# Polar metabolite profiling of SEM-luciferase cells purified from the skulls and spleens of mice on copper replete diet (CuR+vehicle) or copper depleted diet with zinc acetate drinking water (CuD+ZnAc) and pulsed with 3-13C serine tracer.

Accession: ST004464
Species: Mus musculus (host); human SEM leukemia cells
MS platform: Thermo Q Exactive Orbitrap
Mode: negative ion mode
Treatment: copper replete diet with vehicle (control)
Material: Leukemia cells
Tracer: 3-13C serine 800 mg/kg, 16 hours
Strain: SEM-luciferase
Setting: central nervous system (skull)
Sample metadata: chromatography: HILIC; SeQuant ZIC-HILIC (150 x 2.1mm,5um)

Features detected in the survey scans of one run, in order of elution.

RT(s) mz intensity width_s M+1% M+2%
389 153.991 3.0e5 16 - -
389 556.073 2.9e5 13 - -
390 229.036 4.7e5 42 - -
390 116.935 2.6e5 24 - -
390 505.066 2.5e5 20 - -
391 260.988 6.9e5 40 - -
391 244.008 4.5e5 20 - -
391 251.078 4.2e5 46 - -
391 351.142 2.7e5 13 - -
391 222.983 2.5e5 7 - -
391 334.999 2.0e5 15 - -
392 142.999 4.5e6 24 - -
392 162.041 7.2e5 28 - -
392 151.997 6.6e5 10 - -
392 132.031 3.0e5 21 - -
392 322.004 2.2e5 11 - -
394 115.040 3.9e5 17 - -
394 425.059 3.3e5 14 - -
394 191.057 3.3e5 9 - -
394 847.596 3.2e5 13 - -
394 153.992 2.5e5 9 - -
395 132.067 2.5e5 15 - -
396 228.001 8.8e5 34 - -
396 331.049 6.6e5 20 - -
396 451.092 3.2e5 25 - -
396 405.050 3.0e5 28 - -
396 243.180 2.4e5 5 - -
396 237.078 2.1e5 11 - -
397 383.116 4.3e6 16 21 6
397 297.884 1.8e6 56 - -
397 100.986 1.1e6 57 - -
397 405.086 8.1e5 17 - -
397 249.062 7.8e5 48 - -
397 245.039 7.8e5 16 - -
397 152.981 6.5e5 41 - -
397 125.901 5.9e5 14 - -
397 194.992 4.9e5 39 - -
397 379.090 3.5e5 28 - -
397 118.015 3.2e5 22 - -
397 241.218 2.3e5 15 - -
398 151.997 7.7e5 17 - -
398 820.576 6.9e5 42 - -
398 331.068 6.6e5 29 - -
398 325.999 3.8e5 26 - -
398 197.996 3.7e5 17 - -
398 114.020 3.0e5 25 - -
398 251.998 2.5e5 9 - -
398 100.012 2.4e5 9 - -
398 206.164 2.2e5 10 - -
398 139.976 2.1e5 8 - -
399 295.886 2.3e6 57 - -
399 361.079 7.4e5 28 - -
399 245.115 3.7e5 14 - -
399 213.002 3.7e5 33 - -
399 129.031 2.7e5 9 - -
399 386.036 2.4e5 7 - -
399 221.155 2.1e5 8 - -
400 111.020 3.4e6 16 7 -
400 382.064 6.2e5 25 - -
400 80.012 4.7e5 52 - -
400 299.881 4.4e5 55 - -
400 848.608 4.1e5 57 - -
400 578.932 3.4e5 7 - -
400 135.987 3.2e5 60 - -
400 116.960 2.6e5 18 - -
400 156.002 2.3e5 11 - -
400 246.006 1.8e5 8 - -
402 377.060 5.4e5 10 - -
402 394.932 2.5e5 8 - -
403 359.050 2.4e6 13 15 -
403 137.941 8.1e5 63 - -
403 455.082 5.7e5 17 - -
403 125.900 5.2e5 22 - -
403 226.182 4.3e5 47 - -
403 136.992 3.5e5 93 - -
403 157.015 3.1e5 6 - -
403 209.990 2.5e5 13 - -
403 157.087 2.5e5 17 - -
404 205.160 1.2e6 55 - -
404 340.205 1.1e6 71 - -
404 433.081 1.0e6 15 - -
404 253.094 9.3e5 16 - -
404 846.593 5.1e5 60 - -
404 287.981 3.5e5 8 - -
404 257.996 2.9e5 9 - -
404 263.042 2.5e5 29 - -
404 409.081 2.3e5 9 - -
404 309.985 2.1e5 10 - -
405 297.154 2.2e6 71 - -
405 189.004 1.6e6 20 - -
405 164.039 1.6e6 15 - -
405 83.025 7.2e5 71 - -
405 562.996 4.5e5 13 - -
405 215.033 3.6e5 20 - -
405 383.102 3.4e5 9 - -
405 267.073 3.3e5 13 - -
405 389.074 3.1e5 21 - -
405 84.009 2.8e5 21 - -
405 397.081 2.7e5 8 - -
405 584.977 2.6e5 15 - -
